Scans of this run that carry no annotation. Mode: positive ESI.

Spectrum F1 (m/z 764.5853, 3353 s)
FAINT, ≤ 5 %: [124.998]
MODERATE, 5–30 %: [187.079]
INTENSE, > 30 %: [184.071 185.074 186.075]

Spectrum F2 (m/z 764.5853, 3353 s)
FAINT, ≤ 5 %: [480.404 667.116]
MODERATE, 5–30 %: [187.057 188.144]
INTENSE, > 30 %: [184.022 185.029 186.067 705.568]

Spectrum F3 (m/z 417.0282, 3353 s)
FAINT, ≤ 5 %: [121.882 176.054 176.066 264.732]
MODERATE, 5–30 %: [97.949 118.042 149.049 175.019 179.992 328.958 344.972 345.973 347.969]
INTENSE, > 30 %: [346.969 417.028]

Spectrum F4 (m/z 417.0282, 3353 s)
FAINT, ≤ 5 %: [82.030 96.911 141.113 162.894 183.862]
MODERATE, 5–30 %: [252.054 297.772 326.838 327.956 347.188 401.049]
INTENSE, > 30 %: [329.065 329.990]

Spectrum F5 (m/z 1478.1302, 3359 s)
FAINT, ≤ 5 %: [758.698 1419.156]
MODERATE, 5–30 %: [732.664 734.583 744.597 774.619 943.725]
INTENSE, > 30 %: [718.586 760.591]

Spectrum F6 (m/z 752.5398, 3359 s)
MODERATE, 5–30 %: [91.053 93.069 95.084 105.068 107.084 117.068 119.084 121.099 131.084 133.099 267.284 292.295 293.300 361.268 364.256 365.259 391.275]
INTENSE, > 30 %: [362.272 363.275 387.284 388.288 389.290]

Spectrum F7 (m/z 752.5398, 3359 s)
MODERATE, 5–30 %: [166.936 230.754 270.819 284.886 331.946 575.204 644.896 657.423 724.300]
INTENSE, > 30 %: [279.343 294.312 354.009 364.098 366.318 391.340 520.785 552.583 565.512 609.373 679.186 708.288 734.717]

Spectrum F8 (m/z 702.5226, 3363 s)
FAINT, ≤ 5 %: [346.410]
MODERATE, 5–30 %: [321.357 322.228 364.256 365.259 366.263 429.293 445.061 541.360 543.018]
INTENSE, > 30 %: [337.269 338.272 339.275]

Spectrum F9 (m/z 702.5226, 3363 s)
FAINT, ≤ 5 %: [308.308 314.905 366.975 375.321 533.561 547.564 613.349]
MODERATE, 5–30 %: [337.348 339.268 364.260 390.018 528.696 561.514 654.372 685.527]
INTENSE, > 30 %: [338.407 365.351 366.327 684.616]

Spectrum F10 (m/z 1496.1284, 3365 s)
FAINT, ≤ 5 %: [748.918 845.602 1364.654 1437.153 1451.484]
MODERATE, 5–30 %: [736.673 749.820 762.520 763.160 774.764 775.691 918.885 944.575 1313.838 1435.320 1436.266]
INTENSE, > 30 %: [734.557 735.664 760.639 761.676]

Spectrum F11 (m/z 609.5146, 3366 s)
MODERATE, 5–30 %: [203.116 225.062 241.294 267.203 269.322 271.185 277.284 311.214 327.395 357.762 395.344 451.438 457.433 501.479 517.667 527.535 535.646 553.397 573.529]
INTENSE, > 30 %: [279.269 305.348 591.553]

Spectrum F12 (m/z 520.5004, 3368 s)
FAINT, ≤ 5 %: [503.494]
MODERATE, 5–30 %: [252.265 253.268 282.275 283.279]
INTENSE, > 30 %: [264.265 265.268]

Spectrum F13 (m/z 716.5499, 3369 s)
MODERATE, 5–30 %: [147.040 159.993 208.081 293.891 353.424 382.267 396.807 481.124 644.464 664.954 670.928]
INTENSE, > 30 %: [434.861 550.974 608.024 694.119]

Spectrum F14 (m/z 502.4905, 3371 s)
FAINT, ≤ 5 %: [333.273 496.019 497.013]
MODERATE, 5–30 %: [214.976 281.117 402.852 465.261]
INTENSE, > 30 %: [264.278]

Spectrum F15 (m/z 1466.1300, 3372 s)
MODERATE, 5–30 %: [368.773 612.211 670.364 706.123 720.638 724.639 746.999 761.636 762.440 774.633 817.880 854.871 885.804 887.313 888.336 944.021 1095.238 1146.827 1326.176 1437.000]
INTENSE, > 30 %: [706.733 760.655]

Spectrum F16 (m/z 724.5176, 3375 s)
MODERATE, 5–30 %: [91.053 93.069 95.084 97.064 105.068 107.084 109.100 117.068 119.084 121.099 129.053 131.084 133.099 135.115 147.115 157.099 171.114 203.176 269.222]
INTENSE, > 30 %: [266.280 361.269 364.256]

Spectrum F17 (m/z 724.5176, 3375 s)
MODERATE, 5–30 %: [361.260 706.523]
INTENSE, > 30 %: [364.237]

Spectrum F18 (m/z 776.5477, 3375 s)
FAINT, ≤ 5 %: [109.100 124.998 133.099 135.115 145.100 186.075 199.090]
MODERATE, 5–30 %: [91.053 93.069 95.084 105.068 107.084 119.084 121.100 131.084 185.074 198.086 281.243 292.295 387.284 390.272]
INTENSE, > 30 %: [184.070]

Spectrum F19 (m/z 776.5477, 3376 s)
FAINT, ≤ 5 %: [183.991 266.258 388.143 510.273]
MODERATE, 5–30 %: [391.419 591.546 635.839 758.658]
INTENSE, > 30 %: [387.364 390.294]

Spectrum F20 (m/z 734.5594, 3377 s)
FAINT, ≤ 5 %: [259.038 404.858 418.337 454.216 477.085 568.405 610.682 683.728]
MODERATE, 5–30 %: [267.253 407.774 539.288 543.549 588.647 609.573 625.507 717.536 718.607 729.543]
INTENSE, > 30 %: [184.095]

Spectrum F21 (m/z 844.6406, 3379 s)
FAINT, ≤ 5 %: [499.962 512.327 576.328 683.045 691.796]
MODERATE, 5–30 %: [184.037 211.088 414.092 464.480 478.524 504.499 520.546 547.608 562.549 659.708 696.516 743.598 763.238 784.743 826.865 827.740]
INTENSE, > 30 %: [785.721]

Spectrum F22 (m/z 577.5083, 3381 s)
FAINT, ≤ 5 %: [111.079 125.131 153.125 221.223]
MODERATE, 5–30 %: [93.069 107.084 111.115 121.100 123.115 135.115 137.131 149.130 151.146 163.146 165.161 239.233 247.239 265.249]
INTENSE, > 30 %: [95.084 97.100 109.100 577.510]

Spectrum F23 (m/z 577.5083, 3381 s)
MODERATE, 5–30 %: [135.082 151.050 153.165 165.048 167.156 221.139 240.258 248.125 251.220 285.353 331.335 339.404 350.420 418.840 451.127 458.295 503.463 504.889 534.690]
INTENSE, > 30 %: [239.265 247.265 321.236]

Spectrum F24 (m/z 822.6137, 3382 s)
FAINT, ≤ 5 %: [376.090 622.970 643.000 649.562 656.511]
MODERATE, 5–30 %: [185.054 186.045 509.047 566.363 640.534]
INTENSE, > 30 %: [184.089 639.475 763.604]

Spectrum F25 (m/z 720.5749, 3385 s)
MODERATE, 5–30 %: [185.201 269.223 317.278 320.862 397.310 419.815 429.982 431.936 505.618 526.063 576.637 610.807 630.632 663.464 675.810]
INTENSE, > 30 %: [184.005 186.133 682.491]

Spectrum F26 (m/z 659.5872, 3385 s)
FAINT, ≤ 5 %: [99.079 119.084 139.110 205.192 659.592]
MODERATE, 5–30 %: [91.053 93.069 97.100 107.084 111.115 121.099 123.115 125.094 133.100 135.115 137.131 147.115 149.130 161.130 175.146]
INTENSE, > 30 %: [95.084 109.100]

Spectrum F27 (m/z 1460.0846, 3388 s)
MODERATE, 5–30 %: [477.386 498.087 718.658 732.786 765.967 843.745 911.761 1116.999 1175.216 1276.934 1366.964 1380.831 1407.302 1432.045 1435.736 1452.401]
INTENSE, > 30 %: [432.311 744.674 745.337 884.800 1353.875 1455.335]

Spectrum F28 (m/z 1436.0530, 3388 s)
FAINT, ≤ 5 %: [138.097 468.464 489.788 718.493 941.874 1369.574]
MODERATE, 5–30 %: [125.164 316.254 609.146 648.661 712.169 734.236 1066.310 1166.707 1252.989 1263.249 1263.586 1269.118 1297.852]
INTENSE, > 30 %: [184.070 577.510 578.514]

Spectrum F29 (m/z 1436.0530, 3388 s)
FAINT, ≤ 5 %: [707.652 730.744 758.557 858.989 1377.427 1397.441]
MODERATE, 5–30 %: [692.735 693.567 706.705 720.332 744.779 914.736 1378.389]
INTENSE, > 30 %: [577.653 578.528 718.647 719.668]

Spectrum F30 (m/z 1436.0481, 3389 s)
FAINT, ≤ 5 %: [549.157 617.613 649.522 720.892 723.534 1023.206 1410.678]
MODERATE, 5–30 %: [476.341 577.572 706.705 744.659 747.181 761.871 915.935 927.964 943.660 1120.707 1260.940 1359.048 1396.522]
INTENSE, > 30 %: [692.649 718.664]

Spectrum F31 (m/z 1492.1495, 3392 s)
MODERATE, 5–30 %: [707.692 730.444 733.406 740.615 744.656 748.595 787.626 800.629 928.040 969.895 975.050 1044.664 1090.076 1432.280 1433.332]
INTENSE, > 30 %: [706.669 732.534 760.708 761.557 774.918 786.692 944.097]

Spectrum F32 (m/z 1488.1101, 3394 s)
MODERATE, 5–30 %: [613.388 719.699 730.553 742.704 769.112 769.788 771.719 775.572 977.065 1315.978 1338.811 1386.847 1416.267 1428.259 1429.180 1438.172]
INTENSE, > 30 %: [718.696 744.754 770.825 782.531 1314.999 1380.350]

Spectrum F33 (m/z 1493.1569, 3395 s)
FAINT, ≤ 5 %: [759.931 762.553 800.688 1434.197]
MODERATE, 5–30 %: [706.593 707.619 746.928 747.885 748.614 761.588 774.618 775.638 786.691 787.700 801.721 943.748 944.836 1435.136]
INTENSE, > 30 %: [732.613 733.609 734.582 760.617]

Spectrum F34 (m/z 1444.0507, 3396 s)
MODERATE, 5–30 %: [383.844 440.456 486.204 492.577 609.561 613.195 646.794 651.894 764.527 957.507 1107.530 1157.870 1207.557 1366.108 1378.485 1405.090]
INTENSE, > 30 %: [578.159 699.700 726.611 867.332 1246.789 1426.590]

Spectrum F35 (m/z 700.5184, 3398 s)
FAINT, ≤ 5 %: [390.399]
MODERATE, 5–30 %: [682.648]
INTENSE, > 30 %: [337.239 364.243]

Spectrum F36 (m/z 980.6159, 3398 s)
MODERATE, 5–30 %: [249.868 346.288 388.124 611.685 692.232 734.806 738.346 813.525 850.047 897.674 971.455]
INTENSE, > 30 %: [204.941 649.878 686.641 740.612 749.664 870.917 883.103 917.841 920.025 942.527 963.247]

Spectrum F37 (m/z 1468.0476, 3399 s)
MODERATE, 5–30 %: [449.470 706.677 719.759 734.643 735.623 738.210 810.919 955.858 990.063 1082.927 1151.360 1163.793 1194.875 1228.217 1242.266 1248.195 1297.054 1324.385 1406.872 1409.311 1427.801]
INTENSE, > 30 %: [1384.863]

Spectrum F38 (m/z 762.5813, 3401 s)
FAINT, ≤ 5 %: [744.662]
MODERATE, 5–30 %: [184.992 185.987 378.265 385.305]
INTENSE, > 30 %: [184.007]

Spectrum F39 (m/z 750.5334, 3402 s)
MODERATE, 5–30 %: [91.053 93.069 95.084 105.069 107.084 109.100 117.068 119.084 121.100 129.053 131.084 133.099 146.980 185.074 203.176 266.280 292.296 364.257]
INTENSE, > 30 %: [184.071 361.269 387.284 390.272]

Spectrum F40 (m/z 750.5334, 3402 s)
FAINT, ≤ 5 %: [392.250]
MODERATE, 5–30 %: [361.269 387.313 609.567 626.613 732.548]
INTENSE, > 30 %: [364.259 390.279]

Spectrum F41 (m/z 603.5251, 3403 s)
FAINT, ≤ 5 %: [111.079 113.095 177.161 191.176]
MODERATE, 5–30 %: [93.069 107.084 111.115 123.115 137.131 149.130 151.146 153.125 163.146 165.161 247.238]
INTENSE, > 30 %: [95.084 97.100 109.100 121.100 135.115 265.249 603.526]

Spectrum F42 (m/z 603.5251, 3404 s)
FAINT, ≤ 5 %: [163.107 165.086 303.246 530.532 547.570]
MODERATE, 5–30 %: [135.109 149.135 247.225 321.318 529.517]
INTENSE, > 30 %: [265.214]

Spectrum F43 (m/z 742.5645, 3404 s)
FAINT, ≤ 5 %: [331.966 435.130 457.065 544.819 611.460 653.998]
MODERATE, 5–30 %: [459.413 476.499 502.311 601.839 644.736 658.605 674.600 720.779 723.949 725.374]
INTENSE, > 30 %: [184.009]

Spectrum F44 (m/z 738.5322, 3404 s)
MODERATE, 5–30 %: [109.100 117.068 131.084 145.099 147.115 157.099 185.074 186.075]
INTENSE, > 30 %: [91.053 93.069 95.084 105.069 107.084 119.084 121.100 129.053 133.099 184.071 203.177 280.296 361.269 378.272]

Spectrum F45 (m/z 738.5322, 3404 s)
MODERATE, 5–30 %: [546.184 680.039 711.505]
INTENSE, > 30 %: [185.950 224.191 243.262 265.279 269.246 311.024 378.145 498.221 499.240 560.685 571.276 576.619 577.583 592.592 612.713 680.717 695.463 716.386 720.852]

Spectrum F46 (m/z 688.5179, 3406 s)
FAINT, ≤ 5 %: [95.084 121.099 135.115]
MODERATE, 5–30 %: [266.280 311.254 350.241 364.256]
INTENSE, > 30 %: [325.269 339.285]

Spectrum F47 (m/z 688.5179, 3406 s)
MODERATE, 5–30 %: [325.238 339.260 378.305 670.606]
INTENSE, > 30 %: [350.198 364.206]

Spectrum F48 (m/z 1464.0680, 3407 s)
MODERATE, 5–30 %: [579.700 693.735 704.606 733.639 758.631 915.740 928.728 943.900 1327.135]
INTENSE, > 30 %: [577.562 578.551 603.611 604.680 605.675 718.610 719.583 720.633 732.677 744.680 745.667 746.692 760.597]

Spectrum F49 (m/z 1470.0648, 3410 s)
MODERATE, 5–30 %: [603.633 624.183 707.625 708.617 721.655 725.651 733.468 736.490 744.734 747.577 761.786 762.731 777.940 859.533 1306.452 1317.170 1409.954 1448.274]
INTENSE, > 30 %: [734.844 735.644 748.658 1192.171]

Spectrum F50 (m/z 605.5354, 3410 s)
MODERATE, 5–30 %: [93.069 96.088 98.103 107.084 110.103 111.116 122.103 123.115 136.118 137.131 149.130 150.134 247.239 248.242 265.249 266.252]
INTENSE, > 30 %: [95.084 97.100 109.100 121.100 135.115 605.537]

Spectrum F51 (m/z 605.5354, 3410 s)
FAINT, ≤ 5 %: [136.134 151.192 163.181 165.178 548.594]
MODERATE, 5–30 %: [135.127 149.151 247.313 248.287 267.255 321.322 322.303 323.312 530.593 531.615]
INTENSE, > 30 %: [265.299 266.265]

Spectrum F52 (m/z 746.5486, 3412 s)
FAINT, ≤ 5 %: [186.075]
MODERATE, 5–30 %: [185.074 605.532]
INTENSE, > 30 %: [184.071]

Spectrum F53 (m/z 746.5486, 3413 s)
MODERATE, 5–30 %: [184.006 603.600 604.635]
INTENSE, > 30 %: [605.567]

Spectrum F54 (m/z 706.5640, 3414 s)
MODERATE, 5–30 %: [151.894 162.060 313.337 368.969 369.752 391.005 396.684 414.689 436.873 561.564 582.337 588.271 594.034 608.578 662.217 668.654 688.382 691.213 693.836 697.138]
INTENSE, > 30 %: [183.935 583.514]

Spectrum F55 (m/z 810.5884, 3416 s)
MODERATE, 5–30 %: [184.007 618.799 632.682 751.533 793.012]
INTENSE, > 30 %: [630.679 648.643]

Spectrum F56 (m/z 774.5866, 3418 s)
FAINT, ≤ 5 %: [756.796]
MODERATE, 5–30 %: [198.163 650.561 731.421]
INTENSE, > 30 %: [184.043]

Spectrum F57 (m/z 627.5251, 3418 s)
MODERATE, 5–30 %: [91.053 93.069 97.100 105.069 107.084 109.100 111.115 117.068 119.084 121.100 123.115 131.084 133.099 145.099 147.115 171.114 203.176 267.264 395.310]
INTENSE, > 30 %: [95.084 341.301 627.525]

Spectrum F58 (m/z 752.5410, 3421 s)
MODERATE, 5–30 %: [392.081 400.195 446.662 462.289 497.884 569.000 592.054 609.444 627.581 628.726 638.056 647.713 668.604 693.621 708.367 709.467 734.811 739.474]
INTENSE, > 30 %: [329.265 611.636 626.676 733.628]

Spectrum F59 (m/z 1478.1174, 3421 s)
FAINT, ≤ 5 %: [691.659 706.641 759.729 901.528]
MODERATE, 5–30 %: [732.643 733.630 734.603 744.681 745.749 746.669 774.676 786.669 800.759 943.755 969.733 1419.248]
INTENSE, > 30 %: [692.589 718.566 760.623]

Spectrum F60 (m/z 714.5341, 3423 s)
FAINT, ≤ 5 %: [123.115 149.130 251.233 278.280 280.296]
MODERATE, 5–30 %: [95.084 97.100 109.100 121.100 135.115 292.296 311.254 376.256 378.271 390.272]
INTENSE, > 30 %: [325.269 337.269 339.284]

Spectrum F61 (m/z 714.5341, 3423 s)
MODERATE, 5–30 %: [559.377 560.194 594.750 648.793]
INTENSE, > 30 %: [253.820 271.302 350.404 364.083 371.219 383.334 390.449 444.979 445.684 519.271 565.570 575.753 599.779 616.734 651.688 655.797 683.462 697.716]

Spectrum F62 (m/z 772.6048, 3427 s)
FAINT, ≤ 5 %: [629.635 630.972 649.706]
MODERATE, 5–30 %: [185.027 186.101 631.674 729.586]
INTENSE, > 30 %: [184.026]

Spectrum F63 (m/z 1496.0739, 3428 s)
FAINT, ≤ 5 %: [603.556]
MODERATE, 5–30 %: [732.742 733.669 736.766 748.760 749.747 763.694 774.646 775.713 776.845 788.742 858.703 919.332 943.900 944.896 945.766 1436.300]
INTENSE, > 30 %: [734.682 735.649 760.680 761.711 762.658]

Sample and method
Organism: Homo sapiens
Instrument: LTQ Orbitrap Velos
Sample: method: lipidomics LC-MS/MS, positive mode, C18 column, LTQ Orbitrap Velos; extract: MPLEx chloroform/methanol, organic phase (lipids); material: cultured lung cells, lipid extract; strain: Calu-3; time: 36 h; treatment: pandemic H1N1 influenza virus (Cal04)
Project: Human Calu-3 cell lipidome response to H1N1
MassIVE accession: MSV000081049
